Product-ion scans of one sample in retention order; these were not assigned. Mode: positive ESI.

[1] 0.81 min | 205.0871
<mzs>115.0529 117.0566 118.0631 130.0622 143.0727 144.0797 146.0580 147.0598 188.0684 189.0701</mzs>
<intensities>149 175 172 67 82 79 409 69 1000 140</intensities>

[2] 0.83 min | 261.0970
<mzs>107.0397 113.0597 132.0994 134.0926 147.1092 207.1341 209.1534 220.9160 225.1589 244.1113</mzs>
<intensities>610 1000 951 634 634 610 732 610 610 781</intensities>

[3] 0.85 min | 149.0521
<mzs>105.0315 119.0484 119.0679 130.0059</mzs>
<intensities>1000 260 208 260</intensities>

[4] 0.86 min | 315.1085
<mzs>104.9255 105.0317 106.0360 149.0567 150.0621 177.0892 178.0925 297.0796 313.0834 313.1538</mzs>
<intensities>59 476 67 756 103 1000 95 69 64 64</intensities>

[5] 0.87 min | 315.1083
<mzs>105.0316 106.0342 123.0434 137.1326 149.0579 150.0619 151.0652 177.0892 178.0915 201.0872</mzs>
<intensities>285 49 43 32 1000 79 46 986 90 35</intensities>

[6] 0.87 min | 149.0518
<mzs>105.0323 107.0459 108.0356 113.0563 117.0396 121.1072 133.8235 147.0611</mzs>
<intensities>1000 130 158 130 130 164 130 144</intensities>

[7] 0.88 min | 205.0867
<mzs>91.0536 115.0517 117.0557 118.0625 143.0716 144.0760 146.0588 147.0595 188.0692 189.0726</mzs>
<intensities>79 127 118 128 61 79 284 57 1000 136</intensities>

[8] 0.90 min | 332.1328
<mzs>105.0327 106.0360 123.0446 149.0579 150.0626 151.0674 209.0242 236.0849 247.0039 295.2421</mzs>
<intensities>223 33 25 1000 101 24 23 27 24 23</intensities>

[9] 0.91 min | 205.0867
<mzs>91.0520 115.0519 118.0644 142.0625 144.0798 146.0583 147.0592 159.0895 188.0692 189.0711</mzs>
<intensities>37 53 65 46 48 256 32 38 1000 108</intensities>

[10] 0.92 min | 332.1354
<mzs>105.0317 106.0341 121.0612 138.0397 149.0585 150.0615 151.0620 168.9887 178.0732 330.2724</mzs>
<intensities>253 52 23 24 1000 102 23 25 27 26</intensities>

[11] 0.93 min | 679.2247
<mzs>105.0314 163.0738 188.0630 315.1221 318.9998 337.1026 338.1069 339.9826 365.1335 366.1381</mzs>
<intensities>65 57 81 65 68 333 179 73 1000 263</intensities>

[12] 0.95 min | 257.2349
<mzs>105.0312 113.0562 117.0878 123.1157 129.0869 163.0734 164.0754 183.0959 219.2103 239.1484</mzs>
<intensities>345 101 167 98 88 1000 134 85 106 124</intensities>

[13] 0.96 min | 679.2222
<mzs>149.0604 168.9500 295.2011 336.9212 337.1038 338.1037 365.1328 366.1386 367.1375 466.0603</mzs>
<intensities>79 73 67 76 571 143 1000 249 91 70</intensities>

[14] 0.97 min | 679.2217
<mzs>105.0305 164.0833 197.0088 316.1159 337.1038 338.1043 339.1090 343.1536 365.1331 366.1347</mzs>
<intensities>95 48 51 48 452 194 53 48 1000 337</intensities>

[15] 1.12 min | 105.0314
<mzs>87.8365 105.0318</mzs>
<intensities>66 1000</intensities>

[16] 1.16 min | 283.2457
<mzs>103.0724 173.1571 197.0117 200.1158 243.2284 247.2376 253.0144 265.0157 265.2523 281.1620</mzs>
<intensities>1000 758 879 879 758 939 788 879 969 848</intensities>

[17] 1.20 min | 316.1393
<mzs>105.0312 105.0701 119.0527 149.0583 150.0576 171.0496 177.0889 178.0892 248.2333 261.2037</mzs>
<intensities>550 57 62 1000 121 62 958 54 65 62</intensities>

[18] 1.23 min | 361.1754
<mzs>105.0321 106.0354 121.0262 123.0445 163.0733 164.0782 165.0758 205.0905 232.0890 254.0842</mzs>
<intensities>278 52 22 22 1000 118 22 43 29 23</intensities>

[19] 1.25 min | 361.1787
<mzs>105.0315 106.0370 163.0740 164.0766 164.0986 173.0315 273.0505 319.0424 323.2252 331.2343</mzs>
<intensities>409 101 1000 198 31 31 38 36 32 32</intensities>

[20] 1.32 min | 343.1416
<mzs>105.0320 106.0362 137.0580 163.0736 164.0755 223.1290 242.0235 279.0523 322.2678 341.1889</mzs>
<intensities>412 49 51 1000 172 47 53 47 47 49</intensities>

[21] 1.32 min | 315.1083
<mzs>105.0323 136.9463 139.1420 144.9518 149.0581 150.0620 177.0891 217.1879 261.1073 277.0698</mzs>
<intensities>717 65 65 65 1000 255 646 74 71 68</intensities>

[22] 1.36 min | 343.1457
<mzs>105.0321 106.0359 123.0467 141.0150 163.0731 164.0761 183.0987 214.2183 233.0884 291.2043</mzs>
<intensities>460 148 64 51 1000 210 76 49 53 53</intensities>

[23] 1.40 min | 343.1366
<mzs>94.0660 105.0322 163.0737 164.0764 183.0943 199.0568 209.0816 266.0264 279.0956 326.1233</mzs>
<intensities>37 292 1000 132 64 41 36 48 36 45</intensities>

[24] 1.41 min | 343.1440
<mzs>105.0320 106.0383 156.0748 163.0740 164.0773 183.0967 184.1021 213.0793 215.0223 323.0715</mzs>
<intensities>246 61 31 1000 188 60 48 31 31 34</intensities>

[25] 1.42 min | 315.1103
<mzs>102.0576 105.0313 106.0369 130.8252 149.0580 150.0606 177.0888 180.0019 281.1320 297.1754</mzs>
<intensities>68 639 93 68 923 210 1000 68 86 71</intensities>

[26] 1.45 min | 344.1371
<mzs>105.0319 138.0957 163.0739 164.0760 165.0882 183.0981 247.0945 297.0726 302.1519 305.2355</mzs>
<intensities>267 30 1000 111 37 75 25 31 26 27</intensities>

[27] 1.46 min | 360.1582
<mzs>105.0323 106.0383 133.0266 163.0734 164.0776 165.0788 177.0903 221.1112 253.0333 323.0572</mzs>
<intensities>473 51 30 1000 161 42 37 45 30 33</intensities>

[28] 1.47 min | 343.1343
<mzs>105.0318 106.0352 113.0583 127.1560 163.0735 164.0792 184.1034 214.1020 252.9827 269.0636</mzs>
<intensities>416 124 57 69 1000 268 57 60 57 60</intensities>

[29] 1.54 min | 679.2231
<mzs>163.0738 211.0612 337.1022 338.1074 365.1336 366.1388 366.1886 367.1415 484.0075 577.5300</mzs>
<intensities>70 73 629 268 1000 365 73 103 73 79</intensities>

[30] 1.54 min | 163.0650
<mzs>105.0325 106.0352 123.0773 127.0485 131.0424 134.0950 139.0343 147.0418 147.0997 161.0477</mzs>
<intensities>1000 211 72 75 78 126 72 90 75 87</intensities>

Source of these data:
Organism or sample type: Homo sapiens
MS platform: maXis
Material: skin swab
Project: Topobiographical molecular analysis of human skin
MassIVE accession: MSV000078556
